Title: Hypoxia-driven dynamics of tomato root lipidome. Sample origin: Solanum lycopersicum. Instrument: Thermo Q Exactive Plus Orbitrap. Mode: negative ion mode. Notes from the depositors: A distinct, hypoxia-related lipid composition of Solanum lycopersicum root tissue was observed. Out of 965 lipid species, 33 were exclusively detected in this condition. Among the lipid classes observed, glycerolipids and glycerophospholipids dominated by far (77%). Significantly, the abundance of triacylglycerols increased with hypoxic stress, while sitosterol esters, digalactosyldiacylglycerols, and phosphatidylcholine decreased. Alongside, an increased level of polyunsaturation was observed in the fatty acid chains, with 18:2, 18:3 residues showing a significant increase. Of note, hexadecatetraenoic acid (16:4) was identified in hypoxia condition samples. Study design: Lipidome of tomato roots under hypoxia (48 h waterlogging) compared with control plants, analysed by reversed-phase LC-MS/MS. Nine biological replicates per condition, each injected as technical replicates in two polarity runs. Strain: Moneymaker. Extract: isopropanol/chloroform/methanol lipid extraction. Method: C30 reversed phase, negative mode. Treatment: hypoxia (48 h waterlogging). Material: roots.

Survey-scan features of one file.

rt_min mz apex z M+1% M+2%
5.61 113.9875 2.0e5 - - -
5.61 101.9400 1.8e5 - - -
5.61 115.8785 8.8e4 - - -
5.61 115.9154 8.4e4 - - -
5.61 144.8653 8.1e4 - - -
5.65 113.9249 5.1e5 - - -
5.66 117.9350 5.5e5 - - -
5.68 115.9155 7.7e4 - - -
5.69 146.9223 1.3e5 - - -
5.69 144.9282 8.0e4 - - -
5.69 112.9884 6.3e4 - - -
5.70 134.9206 1.3e5 - - -
5.73 100.9245 2.9e5 - - -
5.73 144.9163 8.2e4 - - -
5.75 131.9144 2.9e5 - - -
5.75 115.9145 7.3e4 - - -
5.75 144.9175 7.3e4 - - -
5.78 117.9177 3.5e5 - - -
5.78 100.9245 3.0e5 - - -
5.78 113.0230 8.7e4 - - -
5.81 335.9123 8.4e4 - - -
5.81 115.9601 7.9e4 - - -
5.81 144.9792 7.4e4 - - -
5.84 144.8663 7.1e4 - - -
5.84 115.8793 7.0e4 - - -
5.86 144.9283 8.4e4 - - -
5.86 115.9159 7.4e4 - - -
5.86 144.9175 7.3e4 - - -
5.87 115.9592 7.2e4 - - -
5.88 133.9223 4.4e5 - - -
5.88 115.9151 8.3e4 - - -
5.88 144.9162 7.0e4 - - -
5.91 113.0230 1.2e5 - - -
5.92 158.9807 6.7e4 - - -
5.92 398.1614 6.5e4 - - -
5.93 113.9875 3.3e5 - - -
5.93 112.9883 1.1e5 - - -
5.93 112.9446 9.5e4 - - -
5.93 115.8782 6.8e4 - - -
5.93 356.1658 6.6e4 1 27 -
5.94 112.9804 8.3e4 - - -
5.94 115.8795 6.6e4 - - -
5.94 158.9675 6.5e4 - - -
5.95 158.9896 7.2e4 - - -
5.96 112.9802 8.6e4 - - -
5.96 115.9590 6.4e4 - - -
5.98 117.9177 2.9e5 - - -
5.98 144.9282 6.4e4 - - -
6.00 112.9444 7.4e4 - - -
6.01 117.9177 3.4e5 - - -
6.01 113.0232 1.2e5 - - -
6.01 115.9150 8.0e4 - - -
6.01 144.9793 6.5e4 - - -
6.02 115.9600 7.7e4 - - -
6.05 144.9162 6.2e4 - - -
6.07 158.9897 7.7e4 - - -
6.09 113.9249 5.2e5 - - -
6.09 112.9801 1.0e5 - - -
6.10 117.9177 3.1e5 - - -
6.10 100.9245 2.6e5 - - -
6.11 112.9444 9.2e4 - - -
6.15 248.9602 1.3e5 - - -
6.15 112.9805 1.0e5 - - -
6.16 113.9875 3.6e5 - - -
6.16 117.9177 3.3e5 - - -
6.16 114.9327 2.7e5 - - -
6.16 514.1330 1.7e5 1 47 13
6.16 112.9454 1.2e5 - - -
6.16 112.9799 1.1e5 - - -
6.17 226.9781 5.3e5 1 6 -
6.17 121.0281 2.7e5 - - -
6.17 114.9885 8.0e4 - - -
6.18 113.0238 9.7e4 - - -
6.18 158.9689 7.8e4 - - -
6.21 112.9874 9.9e4 - - -
6.22 113.9249 5.2e5 - - -
6.22 100.9245 2.6e5 - - -
6.22 113.0227 1.2e5 - - -
6.22 158.9897 7.1e4 - - -
6.24 115.9604 8.4e4 - - -
6.24 112.9462 6.5e4 - - -
6.26 144.9163 6.7e4 - - -
6.26 117.9177 3.5e5 - - -
6.29 115.9152 9.3e4 - - -
6.29 115.8787 8.6e4 - - -
6.29 144.9163 8.1e4 - - -
6.29 144.8656 7.7e4 - - -
6.33 113.0229 1.1e5 - - -
6.33 115.9592 7.0e4 1 15 -
6.36 144.9283 7.6e4 - - -
6.36 144.9781 6.7e4 - - -
6.37 256.9062 1.6e5 - - -
6.37 134.9206 1.2e5 - - -
6.37 144.9163 7.9e4 - - -
6.38 115.9153 9.8e4 - - -
6.38 596.3933 7.4e4 1 30 -
6.39 112.9458 9.5e4 - - -
6.39 112.9797 7.7e4 - - -
6.42 133.9223 4.9e5 - - -
6.42 146.9223 1.7e5 - - -
6.42 540.1488 1.1e5 - - -
6.42 158.9897 6.4e4 - - -
6.43 381.1739 3.8e5 1 22 -
6.43 158.9677 6.8e4 - - -
6.43 113.0221 6.2e4 - - -
6.44 112.9803 8.6e4 - - -
6.45 190.9274 6.2e4 - - -
6.47 113.9249 5.3e5 - - -
6.48 115.9150 9.3e4 - - -
6.48 144.8668 6.2e4 - - -
6.49 100.9245 3.0e5 - - -
6.50 499.3641 8.3e4 1 38 -
6.51 301.9040 8.5e4 - - -
6.51 144.9774 6.8e4 - - -
6.53 144.8653 7.4e4 - - -
6.54 213.9180 7.1e4 - - -
6.56 113.9249 5.7e5 - - -
6.56 114.9327 3.2e5 - - -
6.56 144.9280 7.9e4 - - -
6.56 115.8786 7.8e4 - - -
6.57 257.9085 2.5e5 - - -
6.58 117.9177 3.4e5 - - -
6.59 144.9168 7.6e4 - - -
6.60 131.9144 2.6e5 - - -
6.62 244.8486 8.4e4 - - -
6.62 190.9273 6.3e4 - - -
6.63 113.0229 9.8e4 - - -
6.63 115.9594 7.5e4 - - -
6.64 113.9249 5.5e5 - - -
6.64 508.3407 2.1e5 1 30 5
6.69 121.0281 2.3e5 - - -
6.71 117.9177 3.6e5 - - -
6.72 134.9206 1.3e5 - - -
6.72 117.9238 1.3e5 - - -
6.72 144.9283 9.4e4 - - -
6.74 112.9446 8.5e4 - - -
6.76 133.9223 5.1e5 - - -
6.76 115.9158 8.6e4 - - -
6.76 115.8793 8.6e4 - - -
6.77 117.9177 4.0e5 - - -
6.77 100.9245 3.1e5 - - -
6.77 131.9144 3.1e5 - - -
6.77 130.9277 2.2e5 - - -
6.77 414.1717 1.4e5 - - -
6.77 115.9152 1.0e5 - - -
6.77 112.9800 9.8e4 - - -
6.77 158.9676 7.4e4 - - -
6.83 112.9803 8.6e4 - - -
6.83 144.9162 6.8e4 - - -
6.84 115.9150 7.9e4 - - -
6.85 113.9249 5.6e5 - - -
6.85 113.0229 1.1e5 - - -
6.89 158.9897 6.3e4 - - -
6.90 114.9327 3.4e5 - - -
6.90 102.9305 1.0e5 - - -
6.90 118.9351 1.0e5 - - -
6.90 103.0386 8.4e4 - - -
6.91 113.0227 1.3e5 - - -
6.91 115.9591 8.5e4 - - -
6.93 112.9450 9.4e4 - - -
6.93 112.9800 8.9e4 - - -
6.93 309.2072 7.2e4 - - -
6.95 112.9464 8.5e4 - - -
6.95 115.9153 8.1e4 - - -
6.95 158.9678 6.9e4 - - -
6.95 144.9795 6.2e4 - - -
6.96 117.9177 3.9e5 - - -
6.96 369.1739 9.3e4 1 22 -
6.97 130.9277 2.3e5 - - -
6.97 112.9802 1.0e5 - - -
6.97 115.9152 9.3e4 - - -
6.97 158.9680 8.2e4 - - -
6.97 144.9160 7.5e4 - - -
6.98 226.9781 5.5e5 - - -
6.98 133.9223 5.1e5 - - -
6.98 113.9875 3.7e5 - - -
6.98 101.9323 3.4e5 - - -
6.98 144.9783 7.4e4 - - -
6.98 128.9273 6.3e4 - - -
6.98 118.9314 6.3e4 - - -
6.98 117.9177 4.2e5 - - -
6.98 113.0232 1.4e5 - - -
6.98 160.9782 1.3e5 - - -
6.98 101.9227 1.1e5 - - -
6.98 112.9883 1.0e5 - - -
6.98 115.9601 9.5e4 - - -
6.98 158.9813 7.9e4 - - -
6.98 159.0398 6.8e4 - - -
7.01 131.9144 3.0e5 - - -
7.02 112.9809 9.5e4 - - -
7.02 116.9237 6.2e4 - - -
7.03 113.0234 1.1e5 - - -
7.03 144.9163 8.3e4 - - -
7.03 144.9795 7.3e4 - - -
7.05 115.8795 7.4e4 - - -
7.06 133.9223 4.7e5 - - -
7.07 118.9229 5.1e5 - - -
7.11 115.9153 8.2e4 - - -
7.11 418.8763 7.1e4 - - -
7.12 100.9245 2.6e5 - - -
7.13 118.9252 3.9e5 - - -
7.13 112.9803 6.6e4 - - -
7.15 113.9249 5.1e5 - - -
7.17 128.9273 7.0e4 - - -
7.18 145.0495 1.8e5 - - -
7.18 279.0722 1.6e5 - - -
7.18 561.3795 1.2e5 1 37 -
7.18 112.9804 7.8e4 - - -
7.18 144.9782 6.8e4 - - -
7.19 293.8698 8.7e4 - - -
7.20 179.8914 9.0e4 - - -
7.21 113.9248 5.3e5 - - -
7.21 135.8936 8.2e4 - - -
7.21 128.0340 6.4e4 - - -
7.21 115.9158 6.3e4 - - -
7.23 335.9123 7.3e4 - - -
7.23 144.9173 7.0e4 - - -
7.23 213.9180 6.7e4 - - -
7.24 113.9249 5.1e5 - - -
7.24 144.9281 7.0e4 - - -
7.32 113.0230 1.0e5 - - -
7.32 144.9792 7.1e4 - - -
7.33 112.9802 7.0e4 - - -
7.34 117.9177 3.4e5 - - -
7.34 114.9327 3.4e5 - - -
7.34 131.9144 2.7e5 - - -
7.37 173.9253 2.0e5 - - -
7.37 112.9883 8.1e4 - - -
7.38 130.9277 2.3e5 - - -
7.38 134.9206 1.3e5 - - -
7.38 147.9200 1.1e5 - - -
7.38 115.9151 8.2e4 - - -
7.41 144.9161 6.7e4 - - -
7.42 133.9223 4.9e5 - - -
7.42 117.9177 3.6e5 - - -
7.42 144.9282 8.9e4 - - -
7.42 112.9882 8.3e4 - - -
7.43 112.9447 7.8e4 - - -
7.43 115.8782 7.4e4 1 16 -
7.43 144.8648 6.6e4 1 15 -
7.44 115.8794 8.0e4 - - -
7.44 115.9153 7.9e4 - - -
7.49 113.9875 2.6e5 - - -
7.49 113.0228 1.0e5 - - -
7.51 112.9800 7.4e4 - - -
7.53 100.9245 2.8e5 - - -
7.55 115.9593 8.2e4 1 14 -
7.55 144.9782 6.8e4 - - -
7.55 112.9809 6.4e4 - - -
7.56 605.4062 1.6e5 - - -
7.58 156.9800 3.9e5 - - -
7.58 160.9344 1.2e5 - - -
7.59 130.9277 2.5e5 - - -
7.59 115.9151 8.7e4 - - -
7.59 144.9163 7.9e4 - - -
7.59 606.4095 6.2e4 1 33 -
7.60 133.9223 4.8e5 - - -
7.63 117.9177 3.7e5 - - -
7.63 144.8668 6.2e4 - - -
7.64 792.4822 2.4e5 1 43 16
7.64 112.9459 9.1e4 - - -
7.64 112.9801 8.3e4 - - -
7.64 115.8791 7.7e4 - - -
7.64 148.9379 6.3e4 - - -
7.66 113.9875 3.0e5 - - -
7.66 131.9144 2.7e5 - - -
7.66 144.9282 8.3e4 - - -
7.69 156.9800 3.6e5 - - -
7.69 113.0234 1.1e5 - - -
7.69 580.3622 9.9e4 1 29 -
7.69 115.9603 8.4e4 - - -
7.69 112.9446 8.1e4 - - -
7.69 144.9796 6.9e4 - - -
7.70 522.3565 2.9e5 1 26 -
7.70 115.9154 8.4e4 - - -
7.70 115.8781 7.5e4 - - -
7.70 118.9314 6.4e4 - - -
7.72 100.9245 2.9e5 - - -
7.72 449.3638 9.2e4 1 34 -
7.73 115.9149 9.2e4 - - -
7.73 112.9808 8.2e4 - - -
7.77 144.9797 6.3e4 - - -
7.78 117.9177 3.5e5 - - -
7.78 734.4769 7.8e4 1 45 18
7.78 144.9172 7.7e4 - - -
7.78 158.9897 7.0e4 - - -
7.79 133.9223 4.9e5 - - -
7.80 112.9802 8.7e4 - - -
7.80 115.9152 8.7e4 - - -
7.81 113.0227 9.5e4 - - -
7.82 213.9102 1.8e5 - - -
7.83 101.9400 1.4e5 - - -
7.83 148.9177 9.2e4 - - -
7.84 176.9124 7.0e4 - - -
7.85 112.9450 8.6e4 - - -
7.88 210.9159 9.7e4 - - -
7.88 144.9283 7.6e4 - - -
7.89 145.0495 1.8e5 - - -
7.93 117.9177 3.2e5 - - -
7.93 113.9875 3.0e5 - - -
7.93 100.9245 3.0e5 - - -
7.93 113.0228 1.2e5 - - -
7.93 327.2905 1.1e5 - - -
7.93 115.9591 7.9e4 - - -
7.93 144.9780 6.8e4 - - -
7.93 704.4300 1.7e5 1 48 11
7.95 112.9805 8.5e4 - - -
7.97 113.0238 8.4e4 - - -
7.99 117.9177 3.5e5 - - -
8.00 113.9249 5.8e5 - - -
8.00 669.4590 1.0e5 - - -
8.00 115.9597 8.0e4 - - -
8.00 115.9153 7.9e4 - - -
8.01 144.9283 7.0e4 - - -
8.01 144.9786 6.5e4 - - -
8.01 113.9875 3.2e5 - - -
8.04 121.0281 2.4e5 - - -
8.04 112.9460 1.0e5 - - -
8.04 112.9801 9.5e4 - - -
8.04 115.8797 7.1e4 - - -
8.06 115.9152 7.4e4 - - -
8.07 131.9144 2.4e5 - - -
8.10 112.9446 1.1e5 - - -
8.12 112.9804 1.2e5 - - -
8.12 399.3481 7.4e4 1 28 -
8.13 113.9875 4.1e5 - - -
8.13 112.9802 1.2e5 - - -
8.14 117.9238 9.4e4 - - -
8.14 542.1646 8.4e4 1 46 14
8.15 156.9800 4.7e5 - - -
8.15 112.9459 1.2e5 - - -
8.15 146.9223 1.2e5 - - -
8.15 115.8794 7.4e4 - - -
8.15 158.9810 7.0e4 - - -
8.17 117.9177 3.0e5 - - -
8.17 112.9450 1.2e5 - - -
8.21 794.4981 8.6e4 1 40 -
8.22 112.9800 1.2e5 - - -
8.23 113.9249 5.0e5 - - -
8.24 113.9875 4.0e5 - - -
8.26 248.9603 1.1e5 - - -
8.26 112.9446 1.0e5 - - -
8.26 336.8557 7.8e4 - - -
8.26 593.4061 1.2e5 1 34 -
8.27 112.9874 1.2e5 - - -
8.27 158.9896 8.4e4 - - -
8.28 428.1871 3.0e5 1 29 5
8.28 383.1896 2.6e5 1 29 -
8.28 112.9458 1.2e5 - - -
8.28 115.9151 7.6e4 - - -
8.28 115.9158 7.4e4 - - -
8.29 142.9278 4.8e5 - - -
8.30 113.9249 5.3e5 - - -
8.30 113.9875 4.4e5 - - -
8.30 160.9782 1.4e5 - - -
8.30 101.9227 7.2e4 - - -
8.31 160.9728 3.9e5 1 4 5
8.31 117.9177 3.3e5 - - -
8.31 130.9277 2.0e5 - - -
8.31 160.9173 1.9e5 - - -
8.31 113.0228 1.6e5 - - -
8.31 134.9206 1.3e5 - - -
8.31 112.9802 1.2e5 - - -
8.31 158.9675 9.4e4 - - -
8.31 159.0387 8.0e4 - - -
8.31 190.8876 7.8e4 - - -
8.31 115.9602 7.7e4 - - -
8.31 135.8936 6.8e4 - - -
8.33 113.9875 4.2e5 - - -
8.33 133.9223 3.9e5 - - -
8.33 117.9238 1.0e5 - - -
8.34 127.0388 6.5e4 - - -
8.36 121.0281 3.1e5 - - -
8.36 112.9803 1.1e5 - - -
8.36 115.8789 7.0e4 - - -
8.36 158.9098 6.3e4 - - -
8.37 117.9177 3.1e5 - - -
8.37 112.9448 1.3e5 - - -
8.37 112.9809 1.1e5 - - -
8.39 113.0239 1.2e5 - - -
8.39 115.9151 6.6e4 - - -
8.42 112.9454 1.2e5 - - -
8.46 100.9245 2.1e5 - - -
8.46 130.9277 1.8e5 - - -
8.47 624.4248 3.9e5 1 33 -
8.47 261.9141 8.1e4 - - -
8.51 113.0227 1.4e5 - - -
8.53 619.4217 2.3e5 1 41 -
8.53 158.9680 6.6e4 - - -
8.58 113.9875 4.0e5 - - -
8.58 127.0388 6.1e4 - - -
8.61 837.4829 1.2e5 1 47 16
8.62 112.9803 1.1e5 - - -
8.63 142.9278 4.2e5 1 2 -
8.63 853.4876 3.0e5 1 53 16
8.66 303.8985 3.1e5 - - -
8.66 100.9245 2.1e5 - - -
8.67 113.9875 4.0e5 - - -
8.67 117.9177 2.5e5 - - -
8.67 112.9803 1.3e5 - - -
